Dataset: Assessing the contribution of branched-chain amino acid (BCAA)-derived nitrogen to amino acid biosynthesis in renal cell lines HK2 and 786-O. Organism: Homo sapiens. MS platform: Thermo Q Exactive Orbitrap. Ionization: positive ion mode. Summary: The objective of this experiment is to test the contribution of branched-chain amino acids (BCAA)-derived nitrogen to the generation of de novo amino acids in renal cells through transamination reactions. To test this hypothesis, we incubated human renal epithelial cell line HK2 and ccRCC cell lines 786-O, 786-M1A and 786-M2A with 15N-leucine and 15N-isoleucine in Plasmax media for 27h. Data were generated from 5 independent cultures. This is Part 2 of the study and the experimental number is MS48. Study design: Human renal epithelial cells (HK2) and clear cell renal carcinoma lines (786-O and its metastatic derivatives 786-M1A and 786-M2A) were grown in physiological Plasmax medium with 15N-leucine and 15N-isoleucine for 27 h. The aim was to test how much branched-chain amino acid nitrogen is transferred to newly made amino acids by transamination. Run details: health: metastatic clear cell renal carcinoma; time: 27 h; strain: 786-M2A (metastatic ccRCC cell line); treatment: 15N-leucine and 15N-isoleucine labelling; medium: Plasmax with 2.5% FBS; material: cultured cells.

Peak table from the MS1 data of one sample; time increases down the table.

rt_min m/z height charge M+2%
11.84 275.257 1.3e5 - -
11.84 88.050 1.3e5 - -
11.84 92.070 1.0e5 - -
11.84 340.881 9.1e4 - -
11.84 179.127 9.1e4 - -
11.84 103.086 8.8e4 - -
11.86 129.138 5.3e5 - -
11.86 274.909 1.7e5 - -
11.86 308.885 1.2e5 - -
11.86 143.039 9.8e4 - -
11.86 136.949 9.4e4 - -
11.88 104.118 2.2e5 - -
11.88 348.989 1.4e5 - -
11.88 137.984 1.3e5 - -
11.88 374.856 9.4e4 - -
11.90 203.955 1.2e5 - -
11.90 144.927 9.7e4 - -
11.92 88.075 7.8e5 - -
11.92 232.140 5.5e5 1 -
11.92 335.073 4.7e5 - -
11.94 240.966 1.9e5 - -
11.94 316.187 1.5e5 - -
11.97 178.992 3.8e5 - -
11.97 200.974 3.0e5 - -
11.97 160.180 1.7e5 - -
11.97 306.938 1.2e5 - -
11.97 104.135 9.4e4 - -
11.97 275.976 8.7e4 - -
11.99 279.685 5.7e5 2 -
11.99 203.223 2.4e5 - -
11.99 335.157 1.7e5 - -
11.99 132.102 1.4e5 - -
11.99 128.143 9.6e4 - -
11.99 187.144 8.9e4 - -
12.01 98.984 7.3e5 - -
12.03 290.145 2.9e5 - -
12.03 304.161 1.7e5 - -
12.03 302.147 1.5e5 - -
12.03 277.094 1.1e5 - -
12.03 129.077 1.0e5 - -
12.05 263.123 4.8e5 - -
12.05 342.201 2.1e5 - -
12.05 164.930 2.1e5 - -
12.07 147.076 5.8e5 - -
12.07 142.026 4.7e5 - -
12.07 132.115 2.2e5 - -
12.07 450.017 1.2e5 - -
12.09 258.109 1.2e6 1 -
12.09 130.050 1.0e6 - -
12.09 309.087 9.3e5 - -
12.09 149.057 6.5e5 - -
12.09 162.112 3.0e5 - -
12.09 131.047 1.4e5 - -
12.09 171.076 1.3e5 - -
12.09 639.123 1.3e5 - -
12.09 184.066 9.9e4 - -
12.09 133.086 9.0e4 - -
12.11 117.066 9.4e4 - -
12.13 204.086 5.1e5 - -
12.13 316.284 3.7e5 - -
12.13 293.097 1.4e5 - -
12.13 220.169 1.3e5 - -
12.13 206.102 1.1e5 - -
12.13 261.159 9.5e4 - -
12.13 164.008 8.8e4 - -
12.15 223.074 3.7e5 - -
12.15 144.975 1.2e5 - -
12.15 173.081 1.2e5 - -
12.18 123.055 1.0e6 - -
12.18 262.143 1.7e5 - -
12.18 478.834 1.3e5 - -
12.18 349.066 9.0e4 - -
12.18 383.216 8.8e4 - -
12.20 482.805 1.6e5 - -
12.20 276.154 1.5e5 - -
12.20 580.781 1.1e5 - -
12.22 460.823 4.7e5 - -
12.22 191.066 2.6e5 - -
12.22 336.893 2.4e5 - -
12.22 158.081 2.0e5 - -
12.22 338.901 2.0e5 - -
12.22 275.934 1.6e5 - -
12.22 558.800 1.1e5 - -
12.22 267.107 9.8e4 - -
12.24 338.075 1.1e6 1 -
12.24 438.841 6.2e5 - -
12.24 203.006 2.0e5 - -
12.24 250.987 1.2e5 - -
12.26 260.010 3.8e5 - -
12.26 190.049 2.0e5 - -
12.26 430.861 1.8e5 - -
12.26 187.999 1.7e5 - -
12.26 236.994 1.5e5 - -
12.26 433.886 1.4e5 - -
12.26 260.127 1.2e5 - -
12.26 256.927 1.2e5 - -
12.26 252.003 9.9e4 - -
12.26 277.179 9.1e4 - -
12.28 98.984 9.0e5 - -
12.28 142.948 8.8e5 - -
12.28 140.010 4.0e5 - -
12.28 416.859 2.8e5 - -
12.28 145.979 2.0e5 - -
12.28 144.047 1.9e5 - -
12.28 452.842 1.4e5 - -
12.28 139.098 1.2e5 - -
12.28 144.999 1.1e5 - -
12.28 140.082 1.1e5 - -
12.28 252.159 1.0e5 - -
12.28 247.226 9.9e4 - -
12.30 218.984 7.6e5 - -
12.30 447.066 7.5e5 1 -
12.30 105.953 3.6e5 - -
12.30 172.096 3.0e5 - -
12.30 122.071 2.9e5 - -
12.30 183.974 2.2e5 - -
12.30 324.058 2.2e5 - -
12.30 142.122 2.0e5 - -
12.30 373.910 1.7e5 - -
12.30 144.987 1.7e5 - -
12.30 190.957 1.6e5 - -
12.30 264.158 1.5e5 - -
12.30 180.101 1.2e5 - -
12.32 103.955 7.3e5 - -
12.32 316.960 2.4e5 - -
12.32 188.957 1.6e5 - -
12.32 177.957 1.2e5 - -
12.32 162.076 1.2e5 - -
12.32 300.201 1.1e5 - -
12.32 436.878 1.0e5 - -
12.32 252.179 8.9e4 - -
12.34 240.924 3.2e5 - -
12.34 358.875 2.9e5 - -
12.34 121.966 2.0e5 - -
12.34 109.101 1.1e5 - -
12.34 261.036 8.7e4 - -
12.37 392.286 1.4e5 - -
12.37 243.026 1.2e5 - -
12.37 578.774 8.9e4 - -
12.39 429.032 5.8e5 1 -
12.39 144.976 1.9e5 - -
12.39 244.117 1.5e5 - -
12.41 277.198 1.9e5 - -
12.41 158.096 1.2e5 - -
12.41 144.965 9.8e4 - -
12.41 247.166 9.4e4 - -
12.43 280.164 1.7e5 - -
12.43 217.987 1.2e5 - -
12.43 188.091 1.2e5 - -
12.45 212.105 3.3e5 - -
12.45 423.031 2.7e5 - -
12.45 212.081 1.5e5 - -
12.45 639.123 1.5e5 - -
12.45 198.112 1.4e5 - -
12.45 247.047 1.1e5 - -
12.45 226.107 1.0e5 - -
12.47 276.195 8.9e5 - -
12.47 589.043 5.1e5 1 -
12.47 177.050 5.0e5 - -
12.47 176.961 4.6e5 - -
12.47 406.005 2.7e5 - -
12.47 567.061 1.9e5 - -
12.47 227.102 1.6e5 - -
12.47 228.122 1.2e5 - -
12.47 135.041 1.1e5 - -
12.47 665.036 9.1e4 - -
12.49 134.044 4.4e5 - -
12.49 260.221 2.3e5 - -
12.49 611.024 1.8e5 - -
12.49 178.047 1.4e5 - -
12.49 212.124 1.2e5 - -
12.49 199.032 9.8e4 - -
12.51 193.133 1.3e5 - -
12.51 159.149 8.9e4 - -
12.53 260.196 4.9e5 1 -
12.53 147.977 9.6e4 - -
12.56 258.662 4.2e5 2 -
12.56 291.129 2.5e5 - -
12.56 154.086 1.2e5 - -
12.58 292.126 9.4e4 - -
12.60 127.123 1.5e5 - -
12.60 458.860 1.3e5 - -
12.60 670.777 9.1e4 - -
12.60 123.964 8.9e4 - -
12.62 380.857 2.4e5 - -
12.62 259.163 9.2e4 - -
12.64 538.082 2.5e5 - -
12.64 162.112 2.0e5 - -
12.64 116.107 1.5e5 - -
12.64 141.091 1.2e5 - -
12.64 665.205 9.7e4 - -
12.64 176.037 8.7e4 - -
12.66 86.096 6.1e5 - -
12.66 134.117 1.8e5 - -
12.66 186.112 9.3e4 - -
12.68 705.937 7.9e5 - -
12.68 617.696 5.8e5 - -
12.70 707.506 9.7e5 - -
12.70 707.649 6.7e5 - -
12.70 427.094 2.3e5 - -
12.70 550.396 1.7e5 - -
12.70 550.618 1.0e5 - -
12.72 707.792 4.4e5 - -
12.72 289.256 2.5e5 - -
12.72 712.787 1.4e5 - -
12.72 708.220 9.6e4 - -
12.72 166.049 9.2e4 - -
12.72 616.941 9.1e4 - -
12.74 707.935 3.0e5 - -
12.74 721.074 1.0e5 - -
12.74 151.111 9.5e4 - -
12.76 706.223 1.1e6 - -
12.76 706.650 1.0e6 - -
12.76 705.794 4.6e5 - -
12.76 243.026 1.4e5 - -
12.76 278.063 1.4e5 - -
12.76 713.144 1.3e5 - -
12.76 226.180 8.9e4 - -
12.79 619.569 3.3e5 - -
12.79 261.036 2.1e5 - -
12.79 283.018 1.9e5 - -
12.79 225.015 1.4e5 - -
12.79 127.039 1.2e5 - -
12.79 611.183 1.0e5 - -
12.81 706.366 9.8e5 - -
12.81 706.508 8.2e5 - -
12.81 243.140 4.0e5 2 -
12.81 484.275 1.9e5 - -
12.81 712.219 1.5e5 - -
12.83 706.080 9.4e5 - -
12.83 474.824 9.9e4 - -
12.85 619.319 1.1e6 - -
12.85 619.444 6.5e5 - -
12.85 550.062 1.6e5 - -
12.85 549.842 1.5e5 - -
12.85 708.077 1.2e5 - -
12.85 305.097 1.1e5 - -
12.87 744.080 1.8e5 1 -
12.87 549.398 1.1e5 - -
12.87 317.287 9.3e4 - -
12.89 500.816 1.3e5 - -
12.89 619.945 1.0e5 - -
12.91 262.906 5.5e5 - -
12.91 382.865 2.5e5 - -
12.91 360.883 2.2e5 - -
12.91 263.086 2.1e5 - -
12.91 372.544 1.2e5 - -
12.93 480.842 1.2e5 - -
12.97 98.984 7.6e5 - -
12.97 619.819 1.7e5 - -
12.99 549.951 1.8e5 - -
12.99 156.102 1.1e5 - -
13.02 173.092 9.6e4 - -
13.02 164.091 8.8e4 - -
13.04 550.174 2.0e5 - -
13.04 238.037 1.4e5 - -
13.06 175.144 2.6e5 - -
13.06 152.128 2.3e5 - -
13.06 212.064 2.2e5 - -
13.06 212.177 1.1e5 - -
13.06 260.185 1.0e5 - -
13.08 746.096 5.2e5 1 -
13.08 212.127 2.5e5 - -
13.08 712.291 2.4e5 2 -
13.08 349.066 1.3e5 - -
13.08 100.039 1.2e5 - -
13.08 711.859 1.2e5 - -
13.10 160.075 2.1e5 - -
13.10 444.030 1.3e5 - -
13.10 720.931 1.3e5 - -
13.12 88.075 8.0e5 - -
13.12 262.897 1.0e5 - -
13.12 270.180 8.9e4 - -
13.14 622.190 8.3e5 - -
13.14 212.084 5.5e5 - -
13.14 709.646 4.6e5 - -
13.14 348.069 4.3e5 - -
13.14 215.094 2.5e5 - -
13.14 212.108 2.2e5 - -
13.14 313.175 2.1e5 - -
13.14 622.815 1.9e5 - -
13.14 721.073 1.3e5 - -
13.14 212.011 1.2e5 - -
13.14 189.123 1.1e5 - -
13.14 708.077 1.0e5 - -
13.16 621.316 6.8e5 - -
13.16 621.442 6.5e5 - -
13.16 214.098 5.0e5 - -
13.16 529.984 3.5e5 - -
13.16 212.123 1.1e5 - -
13.16 612.181 9.1e4 - -
13.19 622.065 9.3e5 1 -
13.19 212.085 3.8e5 - -
13.19 712.861 3.1e5 - -
13.19 262.050 2.5e5 - -
13.19 713.003 2.0e5 - -
13.19 619.694 2.0e5 - -
13.19 525.028 1.7e5 - -
13.19 724.641 1.2e5 - -
13.19 531.968 9.5e4 - -
13.21 710.502 1.2e6 1 -
13.21 710.360 1.1e6 1 -
13.21 709.789 9.9e5 - -
13.21 621.191 6.5e5 2 -
13.21 613.157 4.6e5 1 25
13.21 307.082 4.1e5 2 -
13.21 570.997 3.8e5 - -
13.21 622.690 2.6e5 - -
13.21 251.175 2.1e5 - -
13.21 249.071 1.9e5 - -
13.21 724.783 1.4e5 - -
13.21 212.180 1.3e5 - -
13.21 724.213 1.0e5 - -
13.23 213.094 3.3e5 - -
13.23 263.086 2.0e5 - -
13.23 713.216 1.9e5 - -
13.23 270.147 1.2e5 - -
13.23 166.064 9.6e4 - -
13.25 711.216 1.1e6 - -
13.25 621.816 7.4e5 2 -
13.25 212.105 4.0e5 - -
13.25 342.201 2.6e5 - -
13.25 529.969 2.4e5 1 -
13.25 256.165 2.2e5 - -
13.25 212.127 2.2e5 - -
13.25 712.932 2.0e5 - -
13.25 212.081 1.9e5 - -
13.25 713.360 1.4e5 - -
13.25 188.128 1.3e5 - -
13.25 233.149 9.8e4 - -
13.27 247.093 4.3e5 - -
13.27 164.128 2.0e5 - -
13.29 98.984 7.6e5 - -
13.29 571.996 1.9e5 1 -
13.29 315.157 1.8e5 - -
13.29 711.861 1.8e5 - -
13.31 712.575 1.5e5 - -
13.31 212.060 1.4e5 - -
13.31 708.217 9.8e4 - -
13.31 169.085 9.1e4 - -
13.33 621.567 6.8e5 1 -
13.33 712.005 2.1e5 - -
13.33 712.219 1.8e5 - -
13.33 665.403 9.8e4 - -
13.33 713.291 9.8e4 - -
13.33 168.123 8.8e4 - -
13.35 621.940 6.8e5 2 -
13.35 712.644 2.1e5 1 -
13.35 164.091 1.0e5 - -
13.38 375.223 1.3e5 - -
13.40 404.024 9.6e4 - -
13.40 168.068 8.7e4 - -
13.42 98.984 8.0e5 - -
13.42 188.115 1.4e5 - -
13.42 707.933 1.0e5 - -
13.42 132.065 8.8e4 - -
13.44 665.937 9.7e4 - -
13.46 248.090 1.1e5 - -
13.48 212.126 1.5e5 - -
13.50 712.362 2.0e5 - -
13.50 233.654 1.5e5 - -
13.52 711.932 2.1e5 - -
13.52 111.044 1.0e5 - -
13.55 665.270 1.2e5 - -
13.55 212.111 9.7e4 - -
13.55 147.080 8.8e4 - -
13.57 194.117 4.9e5 - -
13.57 215.016 2.6e5 - -
13.57 205.154 1.1e5 - -
13.59 712.148 2.7e5 - -
13.59 139.050 1.7e5 - -
13.59 606.083 1.2e5 - -
13.59 212.061 1.2e5 - -
13.63 712.217 2.5e5 2 -
13.63 462.145 1.3e5 - -
13.65 713.074 2.3e5 - -
13.65 713.215 2.2e5 - -
13.65 714.722 1.7e5 - -
13.65 335.156 1.0e5 - -
13.65 432.067 9.2e4 - -
13.65 237.169 8.9e4 - -
13.65 622.941 8.8e4 - -
13.67 712.291 2.2e5 - -
13.67 302.147 1.1e5 - -
13.67 660.741 1.1e5 - -
13.67 297.916 9.3e4 - -
13.67 129.102 8.8e4 - -
13.69 712.861 2.9e5 - -
13.69 617.697 1.3e5 - -
13.69 128.107 1.2e5 - -
13.69 143.039 1.2e5 - -
13.69 661.049 1.0e5 - -
13.72 399.143 2.3e5 - -
13.72 174.112 1.1e5 - -
13.72 348.989 9.6e4 - -
13.74 138.068 1.1e6 - -
13.74 98.984 7.7e5 - -
13.74 715.471 1.4e5 - -
13.74 158.173 1.4e5 - -
13.74 275.103 1.3e5 - -
